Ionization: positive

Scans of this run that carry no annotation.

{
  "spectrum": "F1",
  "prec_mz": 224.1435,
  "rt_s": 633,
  "ms2": [[178.1238, 5], [175.0622, 5], [166.0723, 6], [166.0573, 14], [165.0556, 100], [164.9497, 6], [153.9581, 4], [145.0698, 5], [135.0421, 9], [121.0661, 43], [119.0482, 5], [105.0575, 4], [103.0556, 5], [102.0433, 5], [97.0086, 5], [96.0520, 5], [95.0509, 10], [93.0703, 63], [91.0645, 20], [91.0540, 33], [79.0545, 11], [77.0386, 7]]
}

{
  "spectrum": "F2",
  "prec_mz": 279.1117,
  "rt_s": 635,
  "ms2": [[240.9104, 11], [236.0394, 13], [219.0562, 83], [219.0219, 14], [215.0361, 10], [209.0828, 14], [204.0110, 15], [201.0448, 36], [197.0115, 26], [194.9944, 33], [179.0023, 28], [176.9842, 66], [158.9740, 14], [156.9700, 10], [155.9590, 11], [153.9555, 10], [149.0225, 100], [136.9562, 14], [136.9502, 13], [135.0457, 12], [128.0555, 15], [121.0265, 15]]
}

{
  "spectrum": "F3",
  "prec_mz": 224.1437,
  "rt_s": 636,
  "ms2": [[205.9726, 5], [202.9955, 5], [184.9860, 5], [179.0300, 5], [167.9656, 5], [167.0552, 8], [165.0552, 100], [164.9615, 5], [163.0833, 5], [140.9982, 4], [135.0376, 5], [121.0778, 8], [121.0657, 34], [119.0564, 13], [103.0525, 4], [94.0766, 7], [93.0694, 62], [92.0571, 7], [91.0815, 5], [91.0547, 34], [84.9360, 5], [79.0545, 14]]
}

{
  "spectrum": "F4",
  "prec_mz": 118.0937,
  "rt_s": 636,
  "ms2": [[115.9683, 66], [111.9840, 59], [105.0387, 100], [90.0036, 19]]
}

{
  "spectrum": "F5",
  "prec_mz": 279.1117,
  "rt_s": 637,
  "ms2": [[255.8855, 13], [238.0346, 15], [226.8912, 15], [219.0589, 89], [202.9977, 15], [201.0464, 49], [196.0012, 15], [195.0238, 17], [194.9960, 34], [177.0089, 13], [176.9870, 80], [173.0671, 15], [173.0541, 33], [171.0404, 13], [164.9830, 14], [162.9700, 16], [153.9524, 26], [149.0252, 100], [148.9882, 13], [135.9515, 17], [135.9452, 15], [133.9933, 14]]
}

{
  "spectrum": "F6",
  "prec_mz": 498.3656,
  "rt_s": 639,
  "ms2": [[478.8654, 4], [472.0361, 4], [463.2875, 20], [431.1517, 3], [429.8304, 4], [397.8554, 4], [386.0106, 3], [375.2383, 3], [331.2147, 5], [322.8654, 4], [287.8529, 3], [287.1793, 6], [273.0873, 3], [243.1592, 12], [200.1365, 22], [199.1577, 13], [199.1334, 100], [187.9984, 4], [184.0695, 9], [132.9847, 3], [127.0900, 3], [120.0893, 4]]
}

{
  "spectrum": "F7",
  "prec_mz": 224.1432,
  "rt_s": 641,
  "ms2": [[207.0836, 10], [197.0204, 9], [175.9607, 8], [166.0576, 16], [165.0913, 12], [165.0524, 100], [164.0466, 9], [163.0353, 14], [132.9741, 8], [132.9617, 10], [131.0131, 9], [121.0656, 83], [120.0491, 8], [119.0495, 32], [116.9711, 8], [103.0524, 26], [94.0803, 8], [94.0729, 8], [93.0702, 100], [92.0577, 19], [91.0538, 78], [84.9628, 8]]
}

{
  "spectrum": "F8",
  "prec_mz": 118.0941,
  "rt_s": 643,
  "ms2": [[116.0805, 31], [110.9594, 33], [105.0406, 93], [105.0324, 100]]
}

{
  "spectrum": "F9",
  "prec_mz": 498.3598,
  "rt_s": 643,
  "ms2": [[464.2938, 3], [463.2920, 14], [454.0023, 2], [438.0641, 2], [437.1898, 2], [377.2664, 2], [375.2487, 6], [375.2432, 6], [375.2221, 3], [331.2162, 8], [294.0229, 3], [293.0158, 2], [285.0832, 2], [243.1566, 5], [241.9356, 2], [226.1993, 2], [200.1367, 13], [199.1336, 100], [199.0795, 3], [133.0836, 2], [109.1010, 6], [79.0554, 2]]
}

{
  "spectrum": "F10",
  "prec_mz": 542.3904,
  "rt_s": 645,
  "ms2": [[531.3527, 5], [519.7648, 4], [507.3194, 23], [481.0283, 5], [471.4443, 4], [467.8250, 4], [455.8732, 4], [403.1508, 4], [396.9232, 4], [347.7960, 4], [333.0168, 4], [331.2091, 6], [314.0962, 4], [283.9213, 4], [243.1572, 7], [201.1328, 4], [199.1319, 100], [173.1293, 4], [173.1172, 4], [161.9846, 3], [155.1056, 4], [151.9777, 4]]
}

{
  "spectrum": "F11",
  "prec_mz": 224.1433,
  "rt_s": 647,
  "ms2": [[220.9964, 6], [206.0781, 6], [190.0399, 6], [166.0557, 12], [165.0558, 100], [161.9732, 9], [155.9743, 5], [151.9853, 6], [140.9928, 5], [132.9564, 6], [129.9918, 6], [121.0828, 6], [121.0648, 48], [119.0549, 7], [109.0679, 5], [102.0511, 6], [94.0729, 6], [93.0702, 46], [92.0550, 10], [91.0539, 45], [84.0439, 7], [81.0330, 7]]
}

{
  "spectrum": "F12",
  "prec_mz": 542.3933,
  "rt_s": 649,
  "ms2": [[508.3279, 4], [507.3543, 6], [507.3208, 17], [507.2933, 3], [497.0609, 3], [487.0910, 3], [469.0011, 3], [451.8130, 4], [419.2625, 3], [401.8763, 4], [361.9546, 3], [361.0407, 3], [336.0071, 3], [331.2160, 10], [302.1712, 3], [291.1478, 3], [243.1630, 7], [200.1636, 5], [200.1369, 14], [199.1331, 100], [177.1262, 3], [127.0296, 3]]
}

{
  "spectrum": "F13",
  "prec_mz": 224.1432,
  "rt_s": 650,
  "ms2": [[193.0824, 6], [188.9273, 6], [168.9969, 6], [165.0786, 11], [165.0556, 100], [163.0951, 6], [163.0403, 9], [150.1227, 6], [148.9742, 11], [123.9429, 6], [122.0738, 13], [121.0652, 59], [120.0569, 9], [119.0615, 6], [116.9742, 12], [107.0454, 7], [105.0544, 6], [103.0545, 22], [93.0687, 77], [92.0623, 17], [91.0555, 47], [79.0567, 6]]
}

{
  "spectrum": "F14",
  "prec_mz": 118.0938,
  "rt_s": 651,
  "ms2": [[113.9626, 86], [106.1398, 23], [105.0387, 100], [88.0408, 17]]
}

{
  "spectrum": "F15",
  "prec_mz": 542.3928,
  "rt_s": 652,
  "ms2": [[508.3115, 10], [507.3288, 30], [489.4284, 11], [484.1426, 10], [479.3447, 11], [455.8275, 13], [452.5194, 10], [395.8059, 16], [380.7025, 12], [374.8974, 10], [348.8073, 10], [331.2029, 17], [302.1818, 10], [260.0121, 10], [258.9863, 10], [200.1722, 10], [200.1367, 29], [199.1344, 100], [177.1131, 18], [166.0605, 10], [139.1123, 11], [120.9565, 10]]
}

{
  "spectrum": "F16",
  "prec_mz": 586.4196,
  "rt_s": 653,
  "ms2": [[551.3425, 12], [511.5333, 5], [507.3146, 6], [423.8436, 5], [423.7868, 5], [409.1451, 6], [373.8785, 5], [349.8803, 5], [333.2292, 5], [308.0485, 5], [302.8262, 5], [287.1937, 5], [283.1709, 11], [275.1149, 5], [272.1193, 5], [265.1617, 7], [250.9325, 8], [229.1606, 5], [200.1636, 7], [199.1334, 100], [184.0731, 6], [87.0454, 5]]
}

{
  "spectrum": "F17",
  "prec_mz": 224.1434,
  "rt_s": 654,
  "ms2": [[185.9575, 4], [184.9777, 4], [184.9298, 4], [181.0039, 5], [166.0556, 10], [165.0545, 100], [160.9672, 5], [155.9801, 5], [145.0440, 4], [133.0836, 6], [132.9829, 4], [122.0314, 5], [121.0649, 26], [120.0552, 6], [115.0503, 4], [108.9129, 4], [103.0556, 7], [93.0714, 48], [92.0570, 14], [91.0618, 17], [91.0546, 30], [90.0428, 5]]
}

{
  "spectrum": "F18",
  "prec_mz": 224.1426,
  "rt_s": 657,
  "ms2": [[204.1400, 8], [200.9787, 9], [167.0364, 9], [165.0992, 10], [165.0681, 59], [165.0533, 100], [163.0912, 12], [153.9620, 8], [128.9276, 10], [125.0001, 8], [121.0638, 87], [120.0525, 10], [119.0489, 26], [117.0689, 10], [115.9634, 10], [102.0464, 10], [93.0795, 20], [93.0694, 46], [92.0555, 25], [91.0551, 67], [79.0649, 11], [77.0390, 10]]
}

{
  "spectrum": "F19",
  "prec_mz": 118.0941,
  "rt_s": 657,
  "ms2": [[115.0552, 40], [113.9657, 100], [111.9889, 40], [106.9457, 37], [96.0325, 51], [86.0954, 43], [75.9078, 8]]
}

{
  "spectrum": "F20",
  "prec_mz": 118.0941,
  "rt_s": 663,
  "ms2": [[115.0536, 38], [106.9457, 72], [101.9521, 100], [94.9420, 81], [92.9538, 66]]
}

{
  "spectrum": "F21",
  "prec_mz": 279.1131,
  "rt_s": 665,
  "ms2": [[279.1152, 23], [238.0512, 11], [220.0598, 17], [219.0581, 100], [203.0017, 28], [201.0494, 13], [195.9961, 13], [194.9944, 11], [177.9879, 10], [177.9788, 18], [176.9876, 61], [171.0340, 18], [153.9551, 17], [149.0236, 88], [148.9863, 11], [136.9546, 13], [135.9442, 17], [131.9762, 14], [128.0617, 9], [118.9423, 13], [95.0017, 9], [91.0509, 9]]
}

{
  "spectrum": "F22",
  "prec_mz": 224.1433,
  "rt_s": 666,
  "ms2": [[184.9860, 11], [166.0901, 10], [166.0613, 27], [165.0527, 94], [163.1471, 21], [163.0345, 11], [155.9770, 18], [147.0420, 10], [146.0672, 12], [125.9192, 10], [121.0641, 61], [119.0497, 22], [114.9502, 12], [113.0607, 9], [105.0434, 10], [95.0495, 10], [94.0729, 11], [93.0808, 12], [93.0699, 79], [91.0837, 17], [91.0529, 100], [77.0377, 10]]
}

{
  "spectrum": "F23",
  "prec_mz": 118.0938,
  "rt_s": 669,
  "ms2": [[105.0466, 93], [96.0460, 100], [87.9834, 15]]
}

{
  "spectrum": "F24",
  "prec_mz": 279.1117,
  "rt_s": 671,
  "ms2": [[256.9285, 14], [255.9920, 18], [219.0777, 17], [219.0571, 88], [218.0170, 27], [201.0466, 46], [197.0057, 20], [196.0033, 15], [194.9915, 71], [186.9881, 17], [179.0028, 36], [177.9952, 15], [177.9823, 33], [176.9859, 82], [173.0468, 27], [170.0273, 18], [149.9746, 14], [149.0439, 20], [149.0248, 100], [136.9531, 58], [135.9460, 48], [84.0425, 15]]
}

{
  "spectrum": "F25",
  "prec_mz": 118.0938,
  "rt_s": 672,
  "ms2": [[118.0958, 100], [115.9618, 19], [105.0372, 24], [102.0696, 17], [95.0495, 8], [90.9472, 23]]
}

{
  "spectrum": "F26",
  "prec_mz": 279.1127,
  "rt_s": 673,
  "ms2": [[256.8900, 15], [219.0549, 100], [219.0302, 15], [205.0816, 13], [194.9983, 26], [177.9797, 22], [176.9834, 84], [176.9694, 13], [163.9739, 25], [158.9846, 14], [158.9719, 21], [154.9570, 20], [153.0669, 15], [149.0345, 38], [149.0231, 76], [137.9772, 14], [136.9531, 41], [135.9456, 20], [125.9604, 13], [119.9468, 12], [100.9688, 28], [88.9668, 19]]
}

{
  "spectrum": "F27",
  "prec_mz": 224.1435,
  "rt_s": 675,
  "ms2": [[221.0534, 6], [195.0850, 6], [177.0366, 7], [166.0608, 12], [165.0816, 6], [165.0546, 100], [164.9439, 6], [163.0795, 6], [163.0326, 6], [160.9731, 6], [151.0714, 6], [151.0244, 7], [121.0633, 33], [120.0487, 11], [107.0486, 6], [102.9624, 5], [94.0698, 12], [93.1015, 6], [93.0716, 34], [91.0542, 60], [90.9487, 6], [79.0521, 16]]
}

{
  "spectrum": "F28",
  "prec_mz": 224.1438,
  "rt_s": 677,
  "ms2": [[219.8805, 7], [195.9690, 7], [179.0465, 7], [169.0288, 6], [166.0835, 6], [166.0605, 6], [165.0544, 100], [163.0482, 6], [155.9782, 8], [148.9602, 14], [143.9676, 7], [136.0420, 6], [121.0644, 38], [119.0699, 7], [119.0493, 18], [116.9753, 10], [103.0557, 7], [102.0480, 7], [93.0778, 5], [93.0692, 33], [91.0528, 24], [77.0376, 13]]
}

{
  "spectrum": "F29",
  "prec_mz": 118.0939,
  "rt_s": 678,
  "ms2": [[116.0030, 70], [114.9699, 66], [114.0427, 75], [97.0493, 25], [90.0443, 25], [87.0026, 100]]
}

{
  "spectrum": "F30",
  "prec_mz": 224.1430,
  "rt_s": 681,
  "ms2": [[178.9892, 6], [171.0148, 8], [167.0602, 7], [166.9866, 7], [166.0566, 19], [165.0776, 10], [165.0550, 100], [163.0756, 6], [149.0265, 26], [146.9752, 7], [135.0457, 8], [131.9980, 7], [121.0669, 41], [120.0575, 13], [119.0482, 6], [118.9347, 10], [107.0486, 7], [105.0466, 6], [93.0701, 34], [92.0601, 8], [91.0541, 56], [77.0377, 12]]
}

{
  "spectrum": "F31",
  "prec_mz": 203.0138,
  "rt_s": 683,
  "ms2": [[188.1433, 23], [182.0372, 22], [179.0219, 35], [176.9825, 48], [165.0316, 58], [163.0580, 29], [162.0080, 21], [161.0158, 23], [148.9957, 24], [136.9649, 25], [135.9688, 25], [135.0368, 23], [134.0106, 22], [133.9741, 100], [133.9592, 28], [132.9758, 35], [132.9615, 64], [131.9698, 25], [130.9764, 24], [118.9814, 29], [114.9568, 23], [84.9586, 57]]
}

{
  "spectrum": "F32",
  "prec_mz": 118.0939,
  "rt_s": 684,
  "ms2": [[113.9659, 15], [111.9825, 39], [111.0191, 65], [109.8865, 15], [105.0369, 100], [97.0071, 46], [86.1011, 32], [86.0940, 38]]
}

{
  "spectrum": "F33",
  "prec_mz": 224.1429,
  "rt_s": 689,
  "ms2": [[224.1455, 13], [208.1424, 8], [195.0978, 9], [182.0166, 9], [166.0582, 22], [165.0569, 93], [163.0403, 27], [156.9740, 8], [142.9554, 8], [139.0780, 8], [132.9680, 15], [122.0669, 10], [122.0365, 10], [121.0652, 55], [120.0559, 8], [119.0549, 10], [103.0548, 25], [94.0789, 8], [93.0704, 70], [91.0535, 100], [84.9558, 10], [79.0513, 14]]
}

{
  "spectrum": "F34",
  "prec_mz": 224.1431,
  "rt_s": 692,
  "ms2": [[195.0145, 9], [166.0605, 29], [165.0560, 100], [163.0391, 13], [159.9706, 9], [145.0754, 10], [133.9681, 9], [122.0703, 8], [121.0626, 23], [119.0485, 46], [112.0830, 9], [108.9561, 9], [103.0572, 18], [102.0480, 9], [95.0883, 12], [95.0480, 9], [93.0691, 52], [92.0572, 8], [91.0571, 46], [89.0391, 9], [78.0460, 9], [77.0377, 8]]
}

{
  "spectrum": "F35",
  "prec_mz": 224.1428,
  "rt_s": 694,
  "ms2": [[206.9912, 12], [187.9628, 14], [168.0054, 12], [167.0068, 11], [166.0546, 17], [166.0428, 11], [165.0548, 99], [155.9776, 14], [148.9677, 12], [121.0778, 10], [121.0650, 55], [120.0508, 12], [119.0499, 39], [116.9738, 21], [103.0555, 29], [93.0846, 19], [93.0684, 49], [92.0558, 15], [91.0540, 100], [81.0399, 10], [78.0406, 10], [77.0390, 11]]
}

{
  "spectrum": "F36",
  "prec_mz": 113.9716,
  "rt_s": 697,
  "ms2": [[108.1411, 11], [107.0114, 100], [98.0199, 32], [91.9456, 23], [80.0563, 6], [77.9054, 6]]
}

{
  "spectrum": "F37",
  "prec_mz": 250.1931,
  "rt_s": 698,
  "ms2": [[244.9456, 50], [242.9426, 46], [232.9068, 33], [226.9265, 47], [224.9291, 100], [210.9735, 49], [203.0742, 30], [202.9433, 29], [195.0444, 32], [194.9824, 30], [193.0890, 90], [191.0924, 30], [184.9590, 28], [184.9340, 28], [180.9916, 30], [175.0704, 28], [166.9475, 31], [148.9920, 29], [139.0257, 27], [133.9655, 37], [131.9505, 31], [84.9614, 49]]
}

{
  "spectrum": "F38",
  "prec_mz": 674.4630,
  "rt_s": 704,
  "ms2": [[674.4691, 9], [655.1539, 7], [594.7914, 7], [572.2648, 7], [518.0668, 7], [488.7786, 7], [430.8882, 7], [429.8624, 6], [250.2226, 7], [248.0938, 7], [230.0984, 16], [229.0889, 7], [228.0843, 9], [221.1376, 8], [186.1048, 46], [185.1444, 7], [185.1237, 11], [185.0980, 100], [178.0769, 7], [140.0749, 8], [126.0234, 9], [122.1092, 7]]
}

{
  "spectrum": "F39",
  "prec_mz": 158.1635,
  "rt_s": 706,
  "ms2": [[158.1614, 100], [152.9948, 22], [152.9664, 19], [150.0140, 12], [148.9920, 42], [148.9677, 14], [146.9604, 15], [130.9659, 21], [116.9696, 17], [115.9651, 8], [115.0536, 21], [114.9880, 13], [106.9916, 17], [102.9485, 20], [102.0882, 20], [73.9402, 9]]
}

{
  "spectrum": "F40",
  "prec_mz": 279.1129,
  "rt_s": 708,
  "ms2": [[219.0621, 21], [219.0465, 33], [201.0526, 12], [196.9991, 11], [196.0012, 11], [183.0331, 15], [179.0025, 44], [177.9845, 16], [176.9851, 100], [173.0528, 15], [171.0329, 13], [159.0001, 11], [158.9738, 11], [154.9649, 14], [154.0864, 14], [154.0718, 13], [153.9566, 25], [149.0257, 81], [149.0215, 78], [146.9757, 14], [136.9518, 21], [136.9484, 15]]
}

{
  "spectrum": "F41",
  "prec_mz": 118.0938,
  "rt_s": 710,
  "ms2": [[113.9659, 78], [91.0772, 100], [71.9776, 19]]
}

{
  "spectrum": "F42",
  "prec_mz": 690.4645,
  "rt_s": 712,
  "ms2": [[647.4542, 2], [647.4128, 3], [646.4344, 13], [629.4244, 4], [628.4158, 15], [610.4039, 3], [504.0528, 4], [246.0918, 5], [245.0811, 4], [203.1069, 3], [203.0873, 4], [202.0994, 18], [201.1323, 4], [201.0941, 100], [185.0966, 4], [185.0797, 4], [183.0993, 8], [183.0829, 16], [179.0199, 2], [143.0250, 4], [140.0673, 4], [118.0867, 13]]
}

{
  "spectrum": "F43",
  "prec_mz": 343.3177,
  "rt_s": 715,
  "ms2": [[336.9367, 6], [328.9204, 6], [315.1174, 6], [310.9302, 6], [298.8645, 12], [279.0954, 7], [256.9114, 6], [253.8779, 6], [250.1403, 7], [246.9667, 6], [246.9354, 6], [241.2347, 21], [240.2587, 13], [240.2349, 100], [209.1021, 7], [201.9914, 8], [189.0032, 6], [177.1100, 6], [172.1579, 7], [159.9202, 6], [118.0848, 7], [98.9878, 6]]
}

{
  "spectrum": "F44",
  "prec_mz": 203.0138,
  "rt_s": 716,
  "ms2": [[196.1706, 24], [178.9769, 28], [176.9898, 26], [167.9816, 23], [159.0194, 28], [157.9710, 27], [156.9874, 28], [149.0967, 26], [148.9584, 44], [146.0617, 22], [144.0117, 22], [133.9734, 25], [133.0218, 29], [132.9865, 48], [131.0009, 28], [119.9536, 28], [118.9731, 27], [115.9799, 30], [113.9627, 28], [111.0465, 33], [102.9469, 31], [84.9584, 100]]
}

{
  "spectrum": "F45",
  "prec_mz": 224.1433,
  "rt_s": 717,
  "ms2": [[205.1365, 7], [192.0671, 9], [180.8434, 7], [171.0181, 8], [166.0566, 10], [165.0539, 100], [163.0385, 8], [134.9408, 7], [122.0703, 14], [121.0663, 19], [121.0105, 8], [120.0592, 8], [119.0485, 10], [103.0541, 15], [95.0495, 8], [93.0697, 78], [92.0601, 15], [91.0719, 10], [91.0561, 61], [91.0334, 7], [79.0564, 18], [77.0404, 7]]
}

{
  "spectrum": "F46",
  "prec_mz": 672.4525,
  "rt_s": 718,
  "ms2": [[672.4532, 8], [630.4053, 13], [629.4871, 8], [629.4236, 31], [628.4155, 100], [612.4009, 9], [611.4272, 14], [611.4024, 13], [611.3868, 18], [610.4338, 11], [610.4055, 60], [577.4474, 6], [551.3501, 7], [504.8973, 6], [488.2564, 8], [453.2431, 6], [402.8481, 7], [354.1726, 8], [319.1093, 16], [201.0929, 11], [140.0708, 18], [118.0886, 12]]
}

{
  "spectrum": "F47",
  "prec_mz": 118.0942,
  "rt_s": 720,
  "ms2": [[115.9639, 100], [113.9610, 40], [110.0743, 11], [97.0267, 44], [74.9360, 32]]
}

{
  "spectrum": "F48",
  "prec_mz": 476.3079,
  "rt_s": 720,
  "ms2": [[476.3099, 21], [459.1020, 19], [456.7674, 26], [446.2728, 19], [438.1478, 19], [437.1838, 20], [431.8294, 20], [431.7212, 21], [423.4374, 20], [388.1885, 20], [373.8725, 37], [346.9759, 26], [336.2644, 70], [335.2580, 100], [317.2515, 30], [316.9298, 24], [316.9080, 19], [304.3307, 24], [285.7196, 24], [231.9150, 19], [156.0433, 22], [140.0655, 20]]
}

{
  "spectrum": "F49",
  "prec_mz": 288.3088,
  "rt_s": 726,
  "ms2": [[288.3071, 100], [268.8617, 40], [266.8973, 48], [252.2025, 51], [250.9885, 44], [250.9375, 45], [227.2113, 73], [210.9281, 95], [210.0617, 41], [202.9913, 38], [202.0197, 42], [197.8961, 42], [192.9230, 38], [182.9948, 45], [166.9633, 38], [164.0526, 40], [163.9095, 38], [143.0836, 45], [133.1508, 40], [122.0602, 40], [106.0847, 73], [97.0765, 40]]
}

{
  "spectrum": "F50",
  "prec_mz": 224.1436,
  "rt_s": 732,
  "ms2": [[171.0129, 8], [166.0709, 16], [166.0576, 20], [165.1052, 8], [165.0553, 100], [149.0247, 14], [121.0640, 74], [119.0493, 13], [115.9668, 8], [115.0538, 16], [114.9523, 11], [111.9793, 9], [105.0670, 7], [103.0510, 8], [95.0704, 7], [95.0473, 16], [94.9451, 8], [94.0721, 12], [93.0697, 73], [91.0772, 8], [91.0534, 88], [79.0572, 11]]
}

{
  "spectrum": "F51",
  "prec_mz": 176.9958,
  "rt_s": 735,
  "ms2": [[175.0320, 17], [171.9732, 13], [159.0445, 16], [153.9336, 25], [152.9608, 10], [150.9586, 10], [148.9603, 11], [147.9605, 21], [137.9323, 17], [137.1728, 10], [137.0366, 22], [128.9242, 12], [125.1098, 9], [125.0653, 9], [125.0310, 8], [125.0019, 19], [114.9831, 21], [103.9496, 17], [94.9003, 15], [92.0778, 5], [91.9471, 7], [91.0562, 100]]
}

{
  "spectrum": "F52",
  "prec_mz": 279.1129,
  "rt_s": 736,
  "ms2": [[276.9007, 28], [256.8746, 19], [238.0513, 24], [219.0578, 88], [219.0325, 18], [202.9957, 19], [201.0592, 19], [194.9929, 29], [177.9810, 46], [177.0140, 30], [176.9825, 100], [173.0452, 32], [171.0107, 30], [162.9677, 28], [152.0685, 19], [149.0375, 34], [149.0278, 87], [148.9945, 34], [144.9557, 18], [135.9467, 41], [121.0274, 26], [100.9684, 19]]
}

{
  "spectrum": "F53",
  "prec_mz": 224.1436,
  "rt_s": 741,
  "ms2": [[224.1413, 21], [218.9887, 15], [194.9803, 9], [179.9818, 19], [179.9695, 9], [177.9503, 10], [165.0775, 25], [165.0537, 70], [163.0444, 10], [153.9564, 10], [148.9584, 14], [135.9724, 10], [121.0639, 100], [119.0481, 40], [119.0286, 11], [94.0738, 12], [93.0974, 11], [93.0703, 76], [91.0545, 96], [80.0590, 10], [79.0543, 14], [77.0404, 9]]
}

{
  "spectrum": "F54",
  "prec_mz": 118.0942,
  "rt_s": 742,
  "ms2": [[113.9643, 58], [113.9055, 19], [102.9470, 65], [101.9460, 65], [99.1051, 74], [97.0328, 100], [90.9064, 67], [81.0703, 14]]
}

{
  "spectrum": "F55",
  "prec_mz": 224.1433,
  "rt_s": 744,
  "ms2": [[198.9743, 8], [190.0527, 9], [181.0493, 9], [177.9634, 12], [166.0574, 21], [165.0548, 100], [164.0506, 9], [163.0366, 8], [159.9687, 9], [155.9789, 24], [149.0260, 31], [148.0741, 8], [139.9851, 14], [132.9589, 21], [122.0695, 12], [121.0633, 23], [120.0585, 14], [119.0473, 13], [93.0686, 44], [91.0549, 48], [81.0289, 10], [77.0383, 13]]
}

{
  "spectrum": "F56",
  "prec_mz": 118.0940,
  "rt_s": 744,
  "ms2": [[109.9363, 17], [109.0568, 68], [106.0406, 100], [105.0404, 76], [104.0183, 73], [92.9480, 63], [84.9544, 49]]
}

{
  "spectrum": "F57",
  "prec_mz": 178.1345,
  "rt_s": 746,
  "ms2": [[178.1342, 20], [167.8963, 6], [159.9822, 18], [154.9361, 19], [153.9621, 17], [153.0725, 6], [149.1079, 16], [149.0246, 100], [138.1481, 5], [137.0796, 18], [135.0458, 10], [130.9204, 13], [121.0375, 15], [120.0549, 26], [119.9536, 20], [119.0499, 10], [113.0689, 22], [104.9698, 16], [99.9496, 13], [97.0102, 17], [96.8956, 12], [84.9586, 18]]
}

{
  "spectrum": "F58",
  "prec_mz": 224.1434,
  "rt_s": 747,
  "ms2": [[219.8874, 10], [200.9702, 10], [190.9909, 8], [182.1241, 9], [173.1314, 9], [166.0611, 20], [165.0544, 68], [163.0770, 29], [161.9714, 23], [151.1129, 10], [149.0239, 100], [148.9636, 12], [122.0856, 9], [121.0779, 16], [121.0660, 67], [120.0576, 11], [119.0533, 8], [103.0560, 14], [94.0700, 8], [93.0701, 90], [91.0533, 55], [77.0619, 8]]
}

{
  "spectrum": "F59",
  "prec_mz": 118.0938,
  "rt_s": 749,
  "ms2": [[112.9664, 97], [106.0154, 100], [102.9454, 100], [96.9408, 64], [91.9632, 85], [74.9387, 85]]
}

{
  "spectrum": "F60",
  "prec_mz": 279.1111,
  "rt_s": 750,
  "ms2": [[270.9818, 15], [231.0952, 15], [219.0544, 100], [201.0471, 40], [197.0111, 22], [184.0417, 24], [178.9997, 28], [177.9908, 17], [177.9769, 20], [176.9850, 64], [172.0515, 15], [162.9780, 16], [158.9751, 15], [154.9628, 15], [154.0763, 30], [153.9545, 20], [150.0247, 26], [149.0357, 21], [149.0246, 92], [128.9973, 15], [105.0357, 15], [89.9413, 15]]
}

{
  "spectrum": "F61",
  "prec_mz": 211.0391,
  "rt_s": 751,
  "ms2": [[206.0057, 19], [204.9853, 16], [201.9284, 19], [193.0146, 100], [188.9822, 16], [182.9762, 13], [178.0116, 25], [174.9814, 14], [165.0285, 23], [165.0156, 28], [140.9783, 11], [133.0837, 19], [125.0584, 21], [122.1059, 14], [121.0779, 15], [111.0643, 14], [107.9311, 15], [104.9996, 6], [85.9506, 19], [70.9101, 4]]
}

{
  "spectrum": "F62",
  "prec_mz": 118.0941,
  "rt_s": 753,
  "ms2": [[118.0981, 100], [113.9725, 26], [113.9643, 14], [111.9647, 18], [105.0372, 51], [96.1031, 28], [94.9436, 25]]
}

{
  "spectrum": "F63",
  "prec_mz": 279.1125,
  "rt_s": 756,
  "ms2": [[261.8936, 22], [238.0202, 22], [220.0563, 20], [219.0557, 100], [215.9014, 21], [211.9212, 20], [208.1169, 19], [206.9494, 16], [197.0070, 21], [195.0004, 17], [193.1655, 16], [190.9187, 22], [179.0036, 19], [176.9822, 61], [173.0511, 26], [171.0322, 33], [155.0810, 16], [154.0810, 20], [149.0246, 99], [148.9899, 24], [142.0710, 16], [111.0579, 16]]
}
